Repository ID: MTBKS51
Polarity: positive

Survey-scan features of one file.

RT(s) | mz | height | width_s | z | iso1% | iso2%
727 | 410.342 | 8.0e1 | 20 | - | - | -
727 | 396.329 | 7.0e1 | 4 | - | - | -
727 | 498.386 | 7.1e1 | 19 | - | - | -
727 | 616.444 | 5.7e1 | 20 | - | - | -
727 | 401.283 | 4.0e1 | 7 | - | - | -
727 | 445.304 | 3.3e1 | 7 | - | - | -
729 | 528.400 | 1.3e2 | 22 | - | - | -
730 | 572.424 | 9.6e1 | 29 | - | - | -
730 | 130.968 | 3.6e1 | 26 | - | - | -
730 | 529.402 | 4.9e1 | 14 | - | - | -
731 | 423.324 | 4.9e1 | 26 | - | - | -
731 | 335.275 | 7.6e1 | 9 | - | - | -
732 | 366.320 | 6.7e1 | 10 | - | - | -
732 | 467.349 | 4.5e1 | 7 | - | - | -
732 | 528.399 | 1.3e2 | 7 | - | - | -
733 | 396.324 | 7.4e1 | 10 | - | - | -
734 | 379.301 | 7.2e1 | 20 | - | - | -
734 | 440.350 | 1.4e2 | 31 | 1 | 24 | -
734 | 143.963 | 4.0e1 | 11 | - | - | -
735 | 139.989 | 7.0e1 | 34 | - | - | -
735 | 401.281 | 4.6e1 | 6 | - | - | -
735 | 349.290 | 3.5e1 | 13 | - | - | -
736 | 113.966 | 6.6e1 | 62 | 1 | 12 | -
740 | 141.960 | 4.9e1 | 7 | - | - | -
740 | 143.963 | 3.4e1 | 6 | - | - | -
741 | 140.999 | 3.7e1 | 4 | - | - | -
743 | 356.274 | 3.5e1 | 4 | - | - | -
743 | 410.342 | 5.9e1 | 14 | - | - | -
746 | 498.391 | 4.7e1 | 8 | - | - | -
746 | 101.071 | 4.5e1 | 85 | - | - | -
747 | 186.967 | 6.2e1 | 3 | - | - | -
748 | 139.990 | 8.4e1 | 22 | - | - | -
751 | 154.983 | 4.4e1 | 4 | - | - | -
752 | 366.307 | 3.5e1 | 3 | - | - | -
752 | 156.988 | 3.9e1 | 4 | - | - | -
753 | 468.374 | 4.0e1 | 13 | - | - | -
754 | 498.393 | 3.5e1 | 8 | - | - | -
755 | 528.403 | 5.4e1 | 7 | - | - | -
755 | 556.432 | 4.5e1 | 11 | - | - | -
755 | 600.452 | 3.9e1 | 23 | - | - | -
756 | 149.955 | 3.4e1 | 13 | - | - | -
756 | 140.997 | 3.8e1 | 15 | - | - | -
759 | 512.401 | 5.9e1 | 13 | - | - | -
759 | 139.987 | 9.6e1 | 3 | - | - | -
760 | 440.349 | 6.1e1 | 16 | - | - | -
760 | 130.012 | 3.9e1 | 5 | - | - | -
760 | 335.273 | 3.4e1 | 3 | - | - | -
761 | 528.399 | 5.1e1 | 9 | - | - | -
762 | 182.970 | 6.0e1 | 5 | - | - | -
763 | 149.024 | 1.3e2 | 25 | - | - | -
763 | 556.420 | 5.0e1 | 5 | - | - | -
763 | 512.407 | 6.5e1 | 10 | - | - | -
763 | 279.156 | 4.9e1 | 10 | - | - | -
763 | 572.419 | 3.6e1 | 9 | - | - | -
764 | 572.436 | 3.6e1 | 3 | - | - | -
764 | 410.339 | 4.7e1 | 10 | - | - | -
764 | 205.085 | 4.4e1 | 10 | - | - | -
764 | 366.310 | 3.6e1 | 7 | - | - | -
765 | 396.326 | 3.6e1 | 3 | - | - | -
767 | 484.380 | 6.0e1 | 5 | - | - | -
767 | 556.437 | 4.5e1 | 5 | - | - | -
768 | 556.427 | 5.1e1 | 11 | - | - | -
768 | 454.364 | 5.0e1 | 15 | - | - | -
768 | 600.453 | 3.9e1 | 10 | - | - | -
770 | 468.381 | 5.8e1 | 8 | - | - | -
770 | 335.272 | 3.7e1 | 8 | - | - | -
771 | 182.967 | 6.5e1 | 8 | - | - | -
771 | 186.974 | 6.4e1 | 4 | - | - | -
771 | 143.962 | 5.7e1 | 28 | - | - | -
771 | 512.403 | 5.7e1 | 5 | - | - | -
771 | 165.986 | 3.7e1 | 11 | - | - | -
773 | 410.346 | 4.9e1 | 10 | - | - | -
773 | 186.970 | 5.9e1 | 7 | - | - | -
775 | 468.376 | 5.0e1 | 11 | - | - | -
776 | 424.355 | 3.7e1 | 6 | - | - | -
776 | 556.431 | 4.4e1 | 3 | - | - | -
776 | 165.987 | 3.5e1 | 6 | - | - | -
777 | 440.347 | 5.1e1 | 5 | - | - | -
777 | 528.402 | 5.0e1 | 11 | - | - | -
777 | 223.988 | 4.9e1 | 17 | - | - | -
779 | 223.991 | 5.3e1 | 3 | - | - | -
780 | 143.962 | 5.0e1 | 19 | - | - | -
780 | 528.396 | 4.3e1 | 4 | - | - | -
780 | 600.447 | 3.5e1 | 18 | - | - | -
781 | 396.338 | 4.2e1 | 11 | - | - | -
781 | 454.360 | 3.7e1 | 5 | - | - | -
781 | 468.370 | 5.2e1 | 5 | - | - | -
782 | 396.329 | 4.4e1 | 17 | - | - | -
782 | 424.361 | 3.4e1 | 4 | - | - | -
783 | 182.964 | 7.7e1 | 7 | - | - | -
783 | 149.955 | 4.4e1 | 30 | - | - | -
784 | 112.518 | 4.1e1 | 31 | - | - | -
784 | 570.438 | 3.9e1 | 7 | 1 | 36 | -
786 | 223.987 | 6.3e1 | 11 | - | - | -
786 | 572.425 | 4.2e1 | 10 | - | - | -
788 | 512.388 | 4.6e1 | 5 | - | - | -
789 | 498.387 | 3.5e1 | 7 | - | - | -
789 | 512.401 | 4.4e1 | 26 | - | - | -
790 | 186.970 | 6.6e1 | 5 | - | - | -
790 | 484.381 | 7.0e1 | 6 | - | - | -
790 | 440.351 | 4.8e1 | 5 | - | - | -
790 | 526.413 | 3.8e1 | 4 | - | - | -
791 | 158.004 | 5.7e1 | 19 | - | - | -
792 | 379.300 | 3.4e1 | 10 | - | - | -
793 | 484.373 | 6.6e1 | 13 | - | - | -
794 | 154.976 | 5.2e1 | 6 | - | - | -
794 | 614.472 | 4.5e1 | 4 | - | - | -
794 | 113.965 | 3.9e1 | 9 | - | - | -
795 | 482.398 | 3.7e1 | 6 | - | - | -
795 | 141.960 | 5.1e1 | 33 | - | - | -
796 | 140.996 | 4.6e1 | 10 | - | - | -
797 | 528.399 | 4.7e1 | 5 | - | - | -
799 | 186.974 | 7.0e1 | 5 | - | - | -
799 | 438.367 | 3.5e1 | 6 | - | - | -
799 | 498.393 | 3.4e1 | 6 | - | - | -
800 | 154.974 | 4.8e1 | 4 | - | - | -
801 | 454.363 | 4.2e1 | 3 | - | - | -
803 | 440.352 | 5.8e1 | 6 | - | - | -
803 | 340.349 | 3.4e1 | 5 | - | - | -
803 | 614.473 | 3.8e1 | 4 | - | - | -
804 | 410.351 | 5.7e1 | 15 | - | - | -
805 | 158.005 | 5.8e1 | 24 | - | - | -
806 | 528.407 | 4.7e1 | 3 | - | - | -
806 | 572.438 | 3.7e1 | 6 | - | - | -
807 | 340.355 | 4.0e1 | 7 | - | - | -
807 | 102.508 | 3.5e1 | 65 | - | - | -
807 | 154.968 | 4.5e1 | 7 | - | - | -
807 | 556.440 | 3.7e1 | 5 | - | - | -
808 | 141.987 | 4.0e1 | 20 | - | - | -
808 | 165.983 | 3.4e1 | 6 | - | - | -
809 | 422.364 | 3.6e1 | 14 | - | - | -
810 | 410.356 | 6.0e1 | 5 | - | - | -
810 | 186.984 | 4.6e1 | 4 | - | - | -
811 | 424.372 | 5.2e1 | 8 | - | - | -
811 | 702.512 | 5.1e1 | 4 | 1 | 40 | -
811 | 528.405 | 4.9e1 | 4 | - | - | -
811 | 396.335 | 4.9e1 | 18 | - | - | -
811 | 556.431 | 3.6e1 | 5 | - | - | -
813 | 223.990 | 6.9e1 | 29 | - | - | -
813 | 422.369 | 4.3e1 | 9 | - | - | -
813 | 366.314 | 3.7e1 | 14 | - | - | -
813 | 498.401 | 3.9e1 | 6 | - | - | -
814 | 482.397 | 5.1e1 | 9 | - | - | -
815 | 410.354 | 6.0e1 | 7 | - | - | -
815 | 556.442 | 3.6e1 | 5 | - | - | -
816 | 158.963 | 5.6e1 | 7 | - | - | -
816 | 186.978 | 6.1e1 | 5 | - | - | -
816 | 141.986 | 5.9e1 | 16 | - | - | -
816 | 154.971 | 4.6e1 | 16 | - | - | -
816 | 408.352 | 3.8e1 | 17 | - | - | -
817 | 834.598 | 5.1e1 | 6 | - | - | -
817 | 366.320 | 3.6e1 | 5 | - | - | -
818 | 639.265 | 5.0e1 | 13 | - | - | -
818 | 396.344 | 3.9e1 | 9 | - | - | -
818 | 380.325 | 3.5e1 | 4 | - | - | -
819 | 454.364 | 5.2e1 | 16 | 1 | 35 | -
819 | 454.371 | 5.2e1 | 10 | 1 | 35 | -
820 | 424.375 | 5.6e1 | 5 | - | - | -
821 | 570.444 | 6.7e1 | 30 | - | - | -
821 | 526.419 | 5.6e1 | 23 | - | - | -
821 | 485.375 | 3.4e1 | 5 | - | - | -
822 | 484.375 | 7.2e1 | 18 | - | - | -
822 | 482.395 | 5.1e1 | 8 | - | - | -
823 | 102.128 | 3.6e1 | 24 | - | - | -
823 | 380.325 | 3.4e1 | 6 | - | - | -
823 | 703.516 | 4.4e1 | 8 | - | - | -
823 | 878.611 | 3.9e1 | 18 | - | - | -
823 | 149.953 | 3.7e1 | 4 | - | - | -
824 | 835.598 | 3.6e1 | 16 | - | - | -
824 | 526.424 | 6.6e1 | 4 | - | - | -
824 | 448.379 | 3.5e1 | 4 | - | - | -
825 | 791.564 | 4.1e1 | 13 | - | - | -
825 | 440.351 | 5.3e1 | 3 | - | - | -
825 | 165.989 | 4.3e1 | 6 | - | - | -
825 | 498.390 | 3.7e1 | 4 | - | - | -
825 | 450.409 | 3.5e1 | 4 | - | - | -
826 | 335.280 | 3.5e1 | 5 | - | - | -
827 | 614.473 | 8.7e1 | 14 | - | - | -
827 | 572.441 | 5.1e1 | 11 | - | - | -
827 | 791.576 | 4.1e1 | 29 | - | - | -
827 | 834.590 | 5.7e1 | 35 | - | - | -
827 | 158.965 | 5.2e1 | 27 | - | - | -
828 | 438.385 | 7.0e1 | 14 | - | - | -
828 | 186.982 | 6.5e1 | 5 | - | - | -
828 | 140.999 | 6.1e1 | 7 | - | - | -
828 | 512.408 | 4.6e1 | 11 | - | - | -
829 | 454.378 | 6.2e1 | 11 | - | - | -
829 | 141.988 | 4.8e1 | 4 | - | - | -
829 | 426.398 | 3.6e1 | 6 | - | - | -
829 | 408.354 | 4.1e1 | 11 | - | - | -
830 | 452.404 | 4.6e1 | 14 | - | - | -
830 | 434.379 | 3.5e1 | 5 | - | - | -
830 | 703.528 | 5.1e1 | 7 | - | - | -
830 | 834.603 | 4.9e1 | 9 | - | - | -
830 | 243.886 | 3.7e1 | 12 | - | - | -
831 | 396.341 | 5.2e1 | 8 | - | - | -
831 | 542.422 | 3.8e1 | 14 | - | - | -
831 | 790.564 | 9.9e1 | 35 | - | - | -
831 | 408.363 | 4.6e1 | 5 | - | - | -
831 | 450.403 | 4.2e1 | 3 | - | - | -
831 | 394.336 | 3.9e1 | 4 | - | - | -
831 | 335.272 | 3.9e1 | 5 | - | - | -
831 | 366.315 | 3.8e1 | 8 | - | - | -
832 | 484.374 | 6.5e1 | 5 | - | - | -
832 | 149.955 | 4.2e1 | 19 | - | - | -
832 | 427.382 | 3.4e1 | 12 | - | - | -
833 | 746.551 | 9.5e1 | 6 | 1 | 45 | 18
833 | 526.417 | 8.3e1 | 7 | - | - | -
833 | 468.377 | 5.4e1 | 6 | - | - | -
833 | 512.401 | 5.1e1 | 11 | - | - | -
833 | 280.261 | 3.7e1 | 17 | - | - | -
834 | 438.382 | 8.4e1 | 5 | - | - | -
834 | 556.440 | 4.7e1 | 3 | - | - | -
834 | 522.490 | 3.5e1 | 8 | - | - | -
835 | 659.501 | 5.4e1 | 17 | - | - | -
835 | 284.912 | 3.5e1 | 5 | - | - | -
835 | 672.509 | 4.0e1 | 15 | - | - | -
836 | 702.522 | 1.2e2 | 12 | - | - | -
836 | 186.981 | 6.9e1 | 10 | - | - | -
836 | 498.390 | 5.2e1 | 3 | - | - | -
836 | 760.547 | 3.9e1 | 4 | - | - | -
836 | 485.379 | 3.4e1 | 10 | - | - | -
836 | 182.966 | 1.0e2 | 4 | - | - | -
837 | 615.477 | 6.3e1 | 11 | - | - | -
838 | 427.380 | 4.1e1 | 6 | - | - | -
838 | 439.393 | 3.8e1 | 9 | - | - | -
838 | 182.965 | 1.1e2 | 47 | - | - | -
838 | 600.456 | 3.6e1 | 5 | - | - | -
839 | 572.440 | 5.5e1 | 11 | - | - | -
839 | 466.423 | 3.5e1 | 6 | - | - | -
840 | 527.425 | 4.3e1 | 10 | - | - | -
840 | 550.525 | 4.2e1 | 14 | - | - | -
840 | 113.966 | 3.5e1 | 51 | - | - | -
840 | 140.997 | 8.1e1 | 39 | - | - | -
840 | 141.983 | 6.4e1 | 5 | - | - | -
840 | 396.335 | 5.8e1 | 17 | - | - | -
840 | 584.464 | 4.1e1 | 15 | - | - | -
841 | 465.388 | 3.8e1 | 6 | - | - | -
841 | 747.547 | 4.7e1 | 7 | - | - | -
841 | 426.401 | 4.6e1 | 6 | - | - | -
841 | 284.907 | 3.6e1 | 6 | - | - | -
841 | 553.418 | 3.4e1 | 9 | - | - | -
842 | 463.123 | 3.8e1 | 6 | - | - | -
842 | 702.517 | 1.2e2 | 35 | - | - | -
842 | 445.110 | 6.1e1 | 7 | - | - | -
843 | 746.539 | 8.8e1 | 15 | - | - | -
843 | 436.384 | 5.6e1 | 8 | - | - | -
843 | 512.405 | 5.2e1 | 5 | - | - | -
843 | 716.535 | 4.2e1 | 17 | - | - | -
843 | 438.389 | 1.0e2 | 13 | - | - | -
843 | 424.375 | 8.5e1 | 17 | - | - | -
843 | 223.988 | 8.1e1 | 8 | - | - | -
843 | 659.491 | 5.9e1 | 5 | - | - | -
843 | 498.396 | 5.5e1 | 13 | - | - | -
843 | 165.987 | 4.1e1 | 17 | - | - | -
843 | 578.553 | 3.5e1 | 7 | - | - | -
843 | 451.392 | 3.5e1 | 7 | - | - | -
844 | 482.397 | 9.8e1 | 12 | - | - | -
844 | 443.333 | 3.7e1 | 5 | - | - | -
844 | 454.365 | 5.2e1 | 4 | - | - | -
844 | 556.434 | 4.2e1 | 8 | - | - | -
844 | 628.489 | 3.7e1 | 8 | - | - | -
844 | 494.459 | 3.4e1 | 9 | - | - | -
844 | 494.168 | 3.4e1 | 4 | - | - | -
844 | 566.557 | 3.3e1 | 8 | - | - | -
845 | 614.470 | 1.4e2 | 36 | - | - | -
845 | 571.448 | 5.6e1 | 16 | - | - | -
845 | 422.367 | 5.5e1 | 27 | - | - | -
845 | 412.386 | 3.8e1 | 10 | - | - | -
845 | 538.515 | 3.4e1 | 10 | - | - | -
845 | 658.496 | 1.4e2 | 60 | - | - | -
845 | 526.420 | 1.3e2 | 26 | - | - | -
845 | 182.965 | 1.1e2 | 8 | - | - | -
845 | 540.436 | 5.3e1 | 10 | - | - | -
845 | 512.395 | 4.3e1 | 4 | - | - | -
845 | 335.274 | 4.0e1 | 6 | - | - | -
845 | 747.555 | 3.8e1 | 4 | - | - | -
845 | 660.487 | 3.6e1 | 10 | - | - | -
846 | 703.521 | 5.5e1 | 12 | - | - | -
846 | 371.098 | 5.1e1 | 10 | - | - | -
846 | 141.960 | 3.9e1 | 8 | - | - | -
846 | 564.541 | 3.7e1 | 4 | - | - | -
846 | 576.528 | 3.4e1 | 10 | - | - | -
846 | 440.351 | 5.6e1 | 5 | - | - | -
846 | 476.410 | 4.4e1 | 6 | - | - | -
846 | 494.162 | 4.2e1 | 5 | - | - | -
847 | 445.110 | 6.8e1 | 5 | 1 | 48 | -
847 | 490.428 | 4.0e1 | 12 | - | - | -
847 | 747.542 | 3.8e1 | 2 | - | - | -
847 | 223.065 | 3.6e1 | 8 | - | - | -
847 | 439.400 | 3.6e1 | 4 | - | - | -
847 | 156.991 | 3.6e1 | 15 | - | - | -
847 | 297.078 | 4.4e1 | 4 | - | - | -
847 | 509.403 | 3.8e1 | 11 | - | - | -
847 | 335.279 | 3.7e1 | 5 | - | - | -
848 | 615.468 | 6.3e1 | 7 | - | - | -
848 | 102.129 | 4.5e1 | 17 | - | - | -
848 | 149.026 | 3.5e1 | 17 | - | - | -
848 | 448.384 | 4.7e1 | 24 | - | - | -
848 | 474.401 | 3.6e1 | 11 | - | - | -
848 | 142.990 | 3.6e1 | 11 | - | - | -
849 | 464.411 | 6.7e1 | 4 | - | - | -
849 | 590.551 | 3.8e1 | 8 | - | - | -
849 | 438.391 | 1.1e2 | 5 | - | - | -
849 | 454.389 | 7.6e1 | 5 | - | - | -
849 | 662.223 | 5.2e1 | 3 | - | - | -
849 | 478.432 | 4.5e1 | 5 | - | - | -
849 | 524.500 | 4.0e1 | 7 | - | - | -
849 | 427.388 | 3.8e1 | 15 | - | - | -
850 | 424.373 | 8.0e1 | 7 | - | - | -
850 | 426.400 | 5.2e1 | 10 | - | - | -
850 | 678.239 | 3.7e1 | 9 | - | - | -
850 | 746.542 | 8.7e1 | 17 | 1 | 41 | -
850 | 487.359 | 4.4e1 | 15 | - | - | -
851 | 661.209 | 1.1e2 | 12 | 1 | 40 | -
851 | 659.501 | 6.2e1 | 22 | - | - | -
851 | 478.426 | 5.4e1 | 4 | - | - | -
851 | 703.524 | 4.7e1 | 15 | - | - | -
851 | 480.441 | 3.8e1 | 4 | - | - | -
851 | 552.541 | 3.4e1 | 6 | - | - | -
852 | 628.494 | 4.7e1 | 7 | - | - | -
852 | 540.432 | 4.5e1 | 7 | - | - | -
852 | 412.383 | 4.3e1 | 11 | - | - | -
852 | 437.380 | 4.0e1 | 6 | - | - | -
852 | 548.498 | 3.9e1 | 11 | - | - | -
852 | 542.414 | 3.7e1 | 6 | - | - | -
852 | 335.274 | 4.3e1 | 7 | - | - | -
853 | 223.989 | 8.6e1 | 14 | - | - | -
853 | 662.219 | 4.4e1 | 4 | - | - | -
853 | 488.409 | 4.2e1 | 5 | - | - | -
853 | 616.459 | 4.0e1 | 8 | - | - | -
853 | 716.533 | 3.7e1 | 19 | - | - | -
853 | 522.484 | 3.5e1 | 5 | - | - | -
853 | 578.546 | 3.7e1 | 8 | - | - | -
854 | 421.346 | 4.7e1 | 16 | - | - | -
854 | 462.406 | 5.5e1 | 5 | - | - | -
854 | 527.423 | 5.0e1 | 12 | - | - | -
854 | 536.506 | 3.8e1 | 9 | - | - | -
855 | 439.397 | 4.5e1 | 5 | - | - | -
855 | 424.378 | 7.7e1 | 3 | - | - | -
855 | 440.346 | 5.3e1 | 3 | - | - | -
855 | 451.400 | 3.8e1 | 7 | - | - | -
856 | 500.404 | 3.4e1 | 4 | - | - | -
856 | 570.448 | 1.4e2 | 48 | - | - | -
856 | 141.985 | 7.2e1 | 14 | - | - | -
856 | 476.410 | 5.7e1 | 6 | - | - | -
856 | 522.492 | 4.4e1 | 5 | - | - | -
856 | 520.467 | 4.4e1 | 7 | - | - | -
856 | 475.402 | 3.3e1 | 9 | - | - | -
857 | 443.330 | 4.3e1 | 16 | - | - | -
857 | 512.407 | 5.0e1 | 9 | - | - | -
857 | 562.521 | 4.1e1 | 8 | - | - | -
858 | 422.368 | 6.3e1 | 10 | - | - | -
858 | 377.319 | 4.0e1 | 9 | - | - | -
858 | 532.471 | 3.9e1 | 4 | - | - | -
858 | 165.987 | 3.9e1 | 14 | - | - | -
858 | 479.423 | 3.7e1 | 3 | - | - | -
858 | 410.353 | 7.3e1 | 4 | - | - | -
858 | 243.884 | 6.2e1 | 16 | - | - | -
858 | 615.472 | 6.2e1 | 8 | - | - | -
858 | 538.517 | 4.5e1 | 8 | - | - | -
858 | 394.342 | 4.3e1 | 33 | - | - | -
858 | 380.323 | 4.2e1 | 14 | - | - | -
859 | 584.466 | 5.0e1 | 16 | - | - | -
859 | 494.455 | 4.9e1 | 7 | - | - | -
859 | 142.989 | 3.5e1 | 7 | - | - | -
859 | 149.955 | 3.4e1 | 12 | - | - | -
859 | 426.405 | 5.8e1 | 9 | - | - | -
859 | 356.382 | 3.7e1 | 9 | - | - | -
859 | 580.565 | 3.6e1 | 13 | - | - | -
859 | 477.423 | 3.5e1 | 4 | - | - | -
860 | 408.358 | 6.7e1 | 41 | 1 | 44 | -
860 | 527.426 | 5.7e1 | 13 | - | - | -
860 | 441.407 | 4.4e1 | 5 | - | - | -
860 | 142.994 | 4.2e1 | 11 | - | - | -
860 | 590.563 | 3.8e1 | 8 | - | - | -
860 | 427.399 | 3.6e1 | 7 | - | - | -
861 | 522.483 | 4.6e1 | 6 | - | - | -
861 | 442.434 | 3.4e1 | 8 | - | - | -
861 | 592.568 | 4.0e1 | 4 | - | - | -
861 | 530.455 | 3.8e1 | 5 | - | - | -
862 | 502.426 | 4.2e1 | 10 | - | - | -
862 | 412.390 | 4.1e1 | 6 | - | - | -
862 | 467.435 | 4.0e1 | 12 | - | - | -
862 | 516.437 | 3.5e1 | 4 | - | - | -
862 | 154.967 | 3.3e1 | 8 | - | - | -
862 | 528.409 | 9.0e1 | 23 | - | - | -
862 | 572.440 | 6.7e1 | 8 | - | - | -
862 | 540.437 | 5.3e1 | 6 | - | - | -
863 | 483.412 | 5.6e1 | 6 | - | - | -
863 | 428.416 | 4.7e1 | 11 | - | - | -
863 | 448.388 | 4.6e1 | 4 | - | - | -
864 | 396.335 | 4.7e1 | 2 | - | - | -
864 | 494.463 | 4.7e1 | 5 | - | - | -
864 | 594.580 | 4.2e1 | 12 | - | - | -
864 | 479.425 | 4.1e1 | 5 | - | - | -
864 | 491.428 | 3.5e1 | 9 | - | - | -
864 | 440.354 | 6.8e1 | 9 | - | - | -
864 | 394.339 | 5.3e1 | 12 | - | - | -
864 | 512.399 | 5.0e1 | 5 | - | - | -
